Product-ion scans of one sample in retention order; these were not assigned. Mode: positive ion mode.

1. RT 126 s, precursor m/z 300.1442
ions = [
    (300.145,100),
    (283.176,45),
    (282.193,15),
    (237.032,2),
    (265.201,2),
    (240.071,2),
    (254.263,2),
    (239.243,2),
    (241.106,2),
    (222.219,2),
    (225.163,2),
    (268.091,1),
    (264.288,1),
    (193.156,1),
    (259.025,1),
    (123.162,1),
    (70.072,1),
    (168.027,1)
]

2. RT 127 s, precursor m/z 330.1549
ions = [
    (313.121,100),
    (312.117,17),
    (207.192,17),
    (270.248,15),
    (186.131,15),
    (295.153,13),
    (253.155,9),
    (169.184,9),
    (272.163,7),
    (266.967,6),
    (208.911,5),
    (310.761,5),
    (284.120,4),
    (255.262,4),
    (187.089,4),
    (285.218,4),
    (273.181,4),
    (289.024,3)
]

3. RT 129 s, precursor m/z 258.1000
ions = [
    (241.123,100),
    (240.165,22),
    (223.166,13),
    (213.153,11),
    (198.133,8),
    (216.957,8),
    (199.217,5),
    (86.091,5),
    (155.053,4),
    (242.015,3),
    (226.186,3),
    (99.132,3),
    (166.205,3),
    (239.238,3),
    (201.204,3),
    (222.149,2)
]

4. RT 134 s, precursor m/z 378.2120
ions = [
    (88.056,100),
    (360.188,98),
    (361.199,90),
    (369.433,77),
    (343.126,35),
    (318.231,13),
    (354.994,13),
    (99.026,13),
    (359.215,13),
    (370.270,12),
    (346.212,12),
    (342.177,10),
    (336.247,10),
    (334.277,10),
    (337.096,10),
    (320.336,9),
    (332.235,8),
    (111.097,8)
]

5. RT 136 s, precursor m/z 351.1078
ions = [
    (210.110,100),
    (293.094,83),
    (333.276,63),
    (332.402,53),
    (211.143,49),
    (218.216,45),
    (171.096,35),
    (291.116,26),
    (231.149,20),
    (247.158,20),
    (163.170,17),
    (308.252,15),
    (141.071,15),
    (315.329,14),
    (267.178,14),
    (207.074,12),
    (341.878,12),
    (143.007,12)
]

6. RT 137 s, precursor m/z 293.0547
ions = [
    (215.055,100),
    (261.001,86),
    (275.038,54),
    (197.026,38),
    (242.997,14)
]

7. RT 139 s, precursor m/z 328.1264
ions = [
    (133.086,100),
    (134.089,53),
    (90.063,20),
    (177.113,18),
    (114.066,18),
    (178.117,14),
    (283.174,14),
    (103.039,8),
    (322.945,7),
    (111.972,7),
    (117.056,7),
    (115.042,7),
    (160.195,6),
    (95.095,6),
    (98.135,6)
]

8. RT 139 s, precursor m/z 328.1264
ions = [
    (311.119,100),
    (133.013,47),
    (310.157,45),
    (134.067,35),
    (178.172,19),
    (177.064,18),
    (283.199,17),
    (114.078,16),
    (284.210,16),
    (240.175,14),
    (222.149,12),
    (90.040,10),
    (293.197,9),
    (221.190,9),
    (215.125,5),
    (309.145,5),
    (296.110,5),
    (239.187,5)
]

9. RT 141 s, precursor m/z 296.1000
ions = [
    (279.081,100),
    (150.046,49),
    (278.227,31),
    (264.098,29),
    (114.120,25),
    (199.224,11),
    (243.261,10),
    (252.243,8),
    (221.169,7),
    (236.056,7),
    (177.168,5),
    (246.051,5),
    (250.237,5),
    (217.957,5),
    (277.288,4),
    (191.110,4),
    (155.127,4),
    (232.139,3)
]

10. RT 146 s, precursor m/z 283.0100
ions = [
    (177.117,100),
    (133.048,91),
    (89.056,58),
    (195.079,19),
    (265.185,18),
    (239.259,12),
    (221.087,10),
    (266.144,9),
    (251.114,4),
    (225.095,3),
    (223.073,2),
    (166.151,2),
    (247.117,2)
]

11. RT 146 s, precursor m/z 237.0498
ions = [
    (205.008,100),
    (118.988,25),
    (219.180,22),
    (162.082,5),
    (173.099,4),
    (179.117,3),
    (220.083,3),
    (201.132,3),
    (141.157,3),
    (87.092,2)
]

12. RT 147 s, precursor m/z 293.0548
ions = [
    (97.005,100),
    (197.057,97),
    (215.068,91),
    (119.070,32),
    (167.047,28),
    (243.018,24),
    (128.953,23),
    (101.059,23),
    (149.036,21),
    (165.031,11),
    (233.127,10),
    (117.010,9),
    (158.030,9),
    (147.021,7),
    (225.036,7),
    (137.081,6),
    (229.002,5),
    (183.041,3)
]

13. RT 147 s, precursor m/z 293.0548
ions = [
    (215.057,100),
    (260.957,90),
    (275.002,59),
    (197.031,37),
    (243.005,13),
    (128.993,2)
]

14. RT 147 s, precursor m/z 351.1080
ions = [
    (186.995,100),
    (104.992,100),
    (192.096,9),
    (238.052,9),
    (173.092,8),
    (242.985,8),
    (174.096,7),
    (237.052,6),
    (136.048,6),
    (210.127,5),
    (163.118,5),
    (193.103,4),
    (237.108,4),
    (191.088,3),
    (209.823,3),
    (273.108,3),
    (251.848,2),
    (288.339,2)
]

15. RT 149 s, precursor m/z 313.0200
ions = [
    (295.167,100),
    (231.115,86),
    (181.164,81),
    (255.153,74),
    (195.142,49),
    (268.983,44),
    (239.178,42),
    (226.934,39),
    (235.180,33),
    (190.226,30),
    (238.255,29),
    (237.162,28),
    (207.243,22),
    (252.074,20),
    (253.082,18),
    (257.036,18),
    (123.100,18),
    (197.151,17)
]

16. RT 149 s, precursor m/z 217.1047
ions = [
    (119.025,100),
    (173.167,93),
    (199.155,68),
    (155.023,67),
    (135.098,59),
    (154.087,57),
    (153.052,52),
    (152.159,33),
    (165.001,32),
    (98.995,25),
    (84.104,24),
    (103.115,24),
    (163.102,23),
    (167.140,21),
    (157.942,13),
    (52.925,11),
    (120.102,11),
    (98.126,9)
]

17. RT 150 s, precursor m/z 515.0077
ions = [
    (186.995,100),
    (268.999,48),
    (104.992,31)
]

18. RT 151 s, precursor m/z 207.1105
ions = [
    (189.233,100),
    (164.214,62),
    (179.131,52),
    (163.147,44),
    (132.977,41),
    (165.185,33),
    (121.099,30),
    (161.164,27),
    (99.005,26),
    (147.037,26),
    (135.001,23),
    (143.116,17),
    (131.088,15),
    (106.897,14),
    (152.172,11),
    (136.031,10),
    (109.021,7),
    (148.980,7)
]

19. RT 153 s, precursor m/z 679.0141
ions = [
    (268.998,100),
    (186.995,47),
    (104.992,11)
]

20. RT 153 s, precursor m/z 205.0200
ions = [
    (131.116,100),
    (187.132,91),
    (177.163,53),
    (161.038,51),
    (188.168,30),
    (149.115,22),
    (163.150,14),
    (104.083,13),
    (147.046,10),
    (160.150,8),
    (73.094,6),
    (173.154,6),
    (118.039,6),
    (139.090,5),
    (101.103,5),
    (74.074,4)
]

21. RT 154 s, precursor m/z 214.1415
ions = [
    (196.151,100),
    (149.861,100),
    (171.219,55),
    (181.199,49),
    (195.163,48),
    (168.201,21),
    (182.202,19),
    (153.059,15),
    (154.129,14),
    (114.056,12),
    (155.190,10),
    (138.100,7),
    (93.104,6)
]

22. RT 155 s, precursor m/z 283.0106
ions = [
    (177.115,100),
    (133.087,89),
    (88.981,57),
    (265.247,22),
    (239.192,19),
    (195.204,14),
    (251.156,12),
    (250.283,12),
    (223.103,10),
    (221.183,8),
    (266.219,7),
    (224.836,7),
    (209.134,6),
    (240.234,4),
    (249.204,4),
    (185.098,4),
    (157.098,3),
    (112.121,2)
]

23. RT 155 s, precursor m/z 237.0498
ions = [
    (205.059,100),
    (219.169,25),
    (118.970,22),
    (209.143,8),
    (104.112,8),
    (177.140,7),
    (163.188,6),
    (161.175,4),
    (137.160,4),
    (179.225,4),
    (141.021,3),
    (173.155,3),
    (111.131,3),
    (149.111,2),
    (139.164,2),
    (109.096,2),
    (122.134,2)
]

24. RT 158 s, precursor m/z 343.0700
ions = [
    (310.992,100),
    (198.053,15),
    (268.038,13),
    (300.963,13),
    (261.083,10),
    (255.066,10),
    (211.031,10),
    (325.074,5),
    (197.117,5),
    (283.155,4),
    (138.101,3),
    (254.258,3),
    (212.239,2)
]

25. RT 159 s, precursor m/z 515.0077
ions = [
    (186.995,100),
    (268.998,48),
    (104.992,33)
]

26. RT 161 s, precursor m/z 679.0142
ions = [
    (268.998,100),
    (186.995,50),
    (104.992,12)
]

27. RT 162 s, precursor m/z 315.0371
ions = [
    (282.993,100),
    (315.042,85),
    (255.163,10),
    (187.084,10),
    (283.860,10),
    (297.210,9),
    (233.081,8),
    (138.097,4),
    (219.104,3),
    (257.149,3),
    (105.119,3),
    (170.103,3),
    (270.985,3),
    (269.169,2),
    (285.003,2)
]

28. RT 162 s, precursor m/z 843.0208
ions = [
    (678.941,100),
    (760.953,40),
    (514.977,19),
    (596.946,6)
]

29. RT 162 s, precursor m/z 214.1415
ions = [
    (151.176,100),
    (196.130,24),
    (138.148,23),
    (186.232,17),
    (197.136,17),
    (168.175,16),
    (170.189,15),
    (158.113,14),
    (140.040,12),
    (172.104,11),
    (105.019,9),
    (211.942,8),
    (100.076,7),
    (108.127,6),
    (182.204,6),
    (125.059,5),
    (123.057,4),
    (115.150,4)
]

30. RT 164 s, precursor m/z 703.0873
ions = [
    (382.952,100),
    (350.958,67),
    (620.928,12),
    (538.898,9)
]

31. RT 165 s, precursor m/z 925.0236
ions = [
    (760.961,100),
    (842.941,83),
    (596.976,10),
    (678.956,10),
    (514.994,3),
    (843.640,2),
    (840.882,2)
]

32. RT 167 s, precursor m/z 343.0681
ions = [
    (311.036,100),
    (261.110,12),
    (197.973,8),
    (211.100,8),
    (325.271,7),
    (255.241,7),
    (268.202,5),
    (285.157,4),
    (197.062,4),
    (283.035,3),
    (138.019,3),
    (123.096,3),
    (311.715,3),
    (297.152,2),
    (269.257,2)
]

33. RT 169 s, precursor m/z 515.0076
ions = [
    (186.995,100),
    (268.998,44),
    (104.992,32),
    (350.981,5),
    (128.953,4)
]

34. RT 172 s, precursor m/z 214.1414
ions = [
    (214.141,100),
    (119.060,1),
    (196.095,1),
    (120.064,1),
    (141.001,1),
    (94.065,1),
    (158.027,1),
    (95.068,1)
]

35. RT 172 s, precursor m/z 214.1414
ions = [
    (196.110,100),
    (197.226,98),
    (158.030,86),
    (168.156,45),
    (151.136,44),
    (182.147,29),
    (115.076,10),
    (172.105,9),
    (195.047,9),
    (113.027,7),
    (141.114,7),
    (86.109,6),
    (138.137,5),
    (143.105,5),
    (157.183,5),
    (144.103,4),
    (119.108,4),
    (126.134,4)
]

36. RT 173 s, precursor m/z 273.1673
ions = [
    (273.167,100),
    (133.083,30),
    (114.066,1)
]

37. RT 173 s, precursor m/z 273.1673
ions = [
    (133.069,100),
    (255.238,49),
    (227.251,16),
    (256.241,10),
    (215.199,7),
    (241.103,6),
    (203.114,6),
    (245.210,5),
    (209.206,5),
    (114.080,4),
    (161.082,4),
    (147.074,3),
    (213.158,3),
    (231.212,3),
    (187.150,3),
    (217.141,3),
    (134.147,2),
    (179.099,2)
]

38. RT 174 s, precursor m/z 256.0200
ions = [
    (239.101,100),
    (238.167,88),
    (237.146,24),
    (221.136,11),
    (195.150,9),
    (224.173,9),
    (223.145,8),
    (209.252,7),
    (174.178,7),
    (210.144,7),
    (219.181,7),
    (196.227,6),
    (194.140,6),
    (139.094,6),
    (153.161,5),
    (114.014,5),
    (116.151,4),
    (167.120,4)
]

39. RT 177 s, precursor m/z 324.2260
ions = [
    (249.194,100),
    (324.226,81),
    (142.097,4),
    (254.150,3),
    (186.087,2),
    (212.176,2),
    (292.200,2)
]

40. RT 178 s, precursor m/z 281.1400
ions = [
    (221.122,100),
    (220.116,46),
    (206.111,20),
    (205.105,19),
    (249.117,11),
    (189.096,8),
    (188.090,7),
    (248.111,5),
    (281.142,5),
    (163.095,4),
    (164.101,3),
    (173.079,2)
]

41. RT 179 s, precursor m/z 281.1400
ions = [
    (249.135,100),
    (248.116,49),
    (205.115,17),
    (221.138,16),
    (206.112,16),
    (220.113,10),
    (263.134,5),
    (204.170,2)
]

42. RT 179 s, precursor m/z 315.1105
ions = [
    (187.112,100),
    (121.065,30),
    (297.184,30),
    (269.191,28),
    (283.010,24),
    (227.143,17),
    (213.031,16),
    (241.097,16),
    (118.986,14),
    (163.114,14),
    (95.865,11)
]

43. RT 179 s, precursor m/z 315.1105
ions = [
    (297.144,100),
    (187.174,59),
    (269.230,37),
    (283.145,29),
    (255.243,28),
    (298.252,21),
    (287.236,18),
    (273.138,14),
    (279.227,13),
    (209.147,12),
    (238.939,12),
    (257.205,12),
    (227.130,10),
    (254.225,9),
    (245.282,8),
    (163.179,8),
    (217.158,8),
    (165.054,8)
]

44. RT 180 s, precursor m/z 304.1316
ions = [
    (287.160,100),
    (286.237,77),
    (285.252,37),
    (272.183,30),
    (271.258,27),
    (243.260,18),
    (244.246,16),
    (261.300,12),
    (145.160,11),
    (206.240,11),
    (269.266,11),
    (259.105,9),
    (146.051,9),
    (227.208,9),
    (183.178,6),
    (239.183,6),
    (257.293,5),
    (268.321,5)
]

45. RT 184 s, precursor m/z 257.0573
ions = [
    (159.058,100),
    (239.108,27),
    (211.216,9),
    (131.109,7),
    (197.232,5),
    (215.175,5),
    (238.131,5),
    (229.182,4),
    (240.090,4),
    (193.189,4),
    (225.130,4),
    (221.115,3),
    (183.146,3),
    (199.179,3),
    (161.053,3),
    (115.969,2),
    (201.046,2)
]

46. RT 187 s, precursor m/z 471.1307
ions = [
    (471.128,100),
    (453.279,22),
    (454.222,6),
    (439.293,6),
    (452.385,5),
    (411.162,5),
    (341.267,4),
    (413.204,4),
    (383.269,3),
    (381.270,3),
    (438.326,2),
    (412.338,2),
    (391.177,2),
    (223.017,2),
    (435.291,2),
    (267.207,2),
    (397.253,2),
    (462.439,2)
]

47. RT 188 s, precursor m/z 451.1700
ions = [
    (331.131,100),
    (395.102,90),
    (387.193,52),
    (433.154,49),
    (377.092,42),
    (165.031,15),
    (339.039,13),
    (231.078,8),
    (369.183,8),
    (175.015,5),
    (321.029,5),
    (313.120,5),
    (275.068,4),
    (117.010,4),
    (135.021,3),
    (147.021,3),
    (181.027,2),
    (347.081,2)
]

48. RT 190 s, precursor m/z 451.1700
ions = [
    (395.098,100),
    (387.145,51),
    (433.120,45),
    (394.233,4),
    (331.114,4),
    (377.064,2)
]

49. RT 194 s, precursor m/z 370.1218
ions = [
    (322.155,100),
    (311.292,80),
    (312.261,47),
    (338.178,40),
    (352.198,16),
    (353.280,15),
    (294.178,13),
    (156.007,9),
    (323.267,6),
    (351.227,6),
    (335.281,5),
    (310.063,5),
    (167.123,4),
    (281.209,3),
    (307.251,3),
    (150.059,2),
    (295.249,2),
    (239.034,2)
]

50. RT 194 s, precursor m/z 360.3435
ions = [
    (99.044,100),
    (128.953,62),
    (225.001,47),
    (276.897,46),
    (175.001,39)
]

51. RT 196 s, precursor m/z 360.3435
ions = [
    (343.135,100),
    (302.306,52),
    (342.148,31),
    (325.203,19),
    (328.229,15),
    (301.265,8),
    (300.279,7),
    (315.161,7),
    (316.190,6),
    (283.304,6),
    (299.367,5),
    (155.153,4),
    (285.198,4),
    (279.277,4),
    (319.011,4),
    (324.199,4),
    (318.087,3),
    (297.115,3)
]

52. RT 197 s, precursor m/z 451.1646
ions = [
    (395.043,100),
    (387.152,49),
    (433.079,45),
    (331.089,4)
]

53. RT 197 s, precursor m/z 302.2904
ions = [
    (145.072,100),
    (143.082,45),
    (162.098,9),
    (144.065,5),
    (270.265,3)
]

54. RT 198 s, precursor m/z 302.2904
ions = [
    (285.259,100),
    (145.107,41),
    (270.289,34),
    (143.107,26)
]

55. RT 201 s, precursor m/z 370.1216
ions = [
    (322.125,100),
    (338.129,37),
    (294.108,15),
    (353.295,12),
    (352.226,10),
    (156.094,9),
    (167.167,6),
    (150.106,5),
    (323.218,4),
    (311.275,4),
    (334.381,4),
    (335.197,4),
    (157.151,3),
    (309.158,3),
    (351.313,3),
    (202.115,3),
    (312.252,3),
    (310.150,2)
]

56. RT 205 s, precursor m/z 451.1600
ions = [
    (331.130,100),
    (395.102,89),
    (387.193,55),
    (433.154,51),
    (377.092,43),
    (451.163,39),
    (165.031,16),
    (339.039,13),
    (369.183,8),
    (231.078,7),
    (321.029,7),
    (175.015,5),
    (313.120,5),
    (275.068,4),
    (117.010,4),
    (135.021,3),
    (147.021,2),
    (347.080,2)
]

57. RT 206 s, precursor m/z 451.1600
ions = [
    (395.053,100),
    (387.143,51),
    (433.099,47),
    (331.068,4),
    (377.019,3)
]

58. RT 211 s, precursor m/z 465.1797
ions = [
    (433.160,100),
    (387.215,62),
    (409.105,43),
    (331.149,5),
    (377.100,3)
]

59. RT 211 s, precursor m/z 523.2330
ions = [
    (423.190,100),
    (387.193,93),
    (433.154,88),
    (465.182,79),
    (95.085,68),
    (331.132,45),
    (463.154,43),
    (181.060,41),
    (344.221,41),
    (391.179,39),
    (312.012,39),
    (227.167,38),
    (339.858,37),
    (131.888,37),
    (428.081,36),
    (441.761,34)
]

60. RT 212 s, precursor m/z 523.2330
ions = [
    (465.098,100),
    (505.337,27),
    (463.208,25),
    (479.288,22),
    (504.553,14),
    (423.153,13),
    (449.305,9),
    (506.313,8),
    (475.964,7),
    (461.320,7),
    (211.123,7),
    (393.318,7),
    (487.241,7),
    (467.159,6),
    (491.234,6),
    (433.366,5),
    (447.260,5),
    (419.291,5)
]

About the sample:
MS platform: LTQ Velos ETD
Study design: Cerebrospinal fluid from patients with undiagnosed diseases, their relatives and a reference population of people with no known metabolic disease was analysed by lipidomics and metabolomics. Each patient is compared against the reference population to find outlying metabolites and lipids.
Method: LC-MS/MS lipidomics, positive mode
Run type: pooled QC
Title: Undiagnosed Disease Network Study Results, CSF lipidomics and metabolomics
